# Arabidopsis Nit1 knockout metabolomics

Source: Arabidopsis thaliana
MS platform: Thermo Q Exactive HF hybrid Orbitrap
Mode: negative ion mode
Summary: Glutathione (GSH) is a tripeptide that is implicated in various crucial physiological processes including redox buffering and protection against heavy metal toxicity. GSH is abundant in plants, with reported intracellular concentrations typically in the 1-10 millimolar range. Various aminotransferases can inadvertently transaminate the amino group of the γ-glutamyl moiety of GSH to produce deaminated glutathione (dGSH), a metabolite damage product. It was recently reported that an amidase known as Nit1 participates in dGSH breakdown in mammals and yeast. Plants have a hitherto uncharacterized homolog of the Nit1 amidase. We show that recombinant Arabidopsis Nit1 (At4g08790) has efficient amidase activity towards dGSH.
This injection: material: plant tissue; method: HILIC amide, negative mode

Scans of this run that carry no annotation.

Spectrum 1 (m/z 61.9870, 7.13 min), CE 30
large (> 33 %) at m/z 61.987.

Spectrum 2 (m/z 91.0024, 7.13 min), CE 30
large (> 33 %) at m/z 51.909 54.920 55.014 56.996 58.008 71.966 73.028 81.994 85.920 89.063 89.105.

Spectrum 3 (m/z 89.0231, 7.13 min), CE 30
large (> 33 %) at m/z 59.013 89.023.
medium (8–33 %) at m/z 64.589 71.013.

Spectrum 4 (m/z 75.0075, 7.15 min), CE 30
large (> 33 %) at m/z 75.007.
small (≤ 8 %) at m/z 58.224 66.478 72.992.

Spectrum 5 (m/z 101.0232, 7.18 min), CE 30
large (> 33 %) at m/z 73.028.
medium (8–33 %) at m/z 55.018 101.023.

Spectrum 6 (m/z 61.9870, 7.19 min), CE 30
large (> 33 %) at m/z 61.987.

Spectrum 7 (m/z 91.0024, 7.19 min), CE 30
large (> 33 %) at m/z 50.236 56.566 61.920 81.621.

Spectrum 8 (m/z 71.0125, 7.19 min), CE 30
large (> 33 %) at m/z 71.012.
small (≤ 8 %) at m/z 53.002 57.044 66.922.

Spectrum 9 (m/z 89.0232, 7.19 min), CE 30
large (> 33 %) at m/z 59.013 89.023.
medium (8–33 %) at m/z 71.013.
small (≤ 8 %) at m/z 52.019 58.977.

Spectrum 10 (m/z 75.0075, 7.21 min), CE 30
large (> 33 %) at m/z 75.008.
small (≤ 8 %) at m/z 72.992.

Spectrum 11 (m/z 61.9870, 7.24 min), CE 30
large (> 33 %) at m/z 61.987.

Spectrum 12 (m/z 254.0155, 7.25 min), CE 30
large (> 33 %) at m/z 61.987.
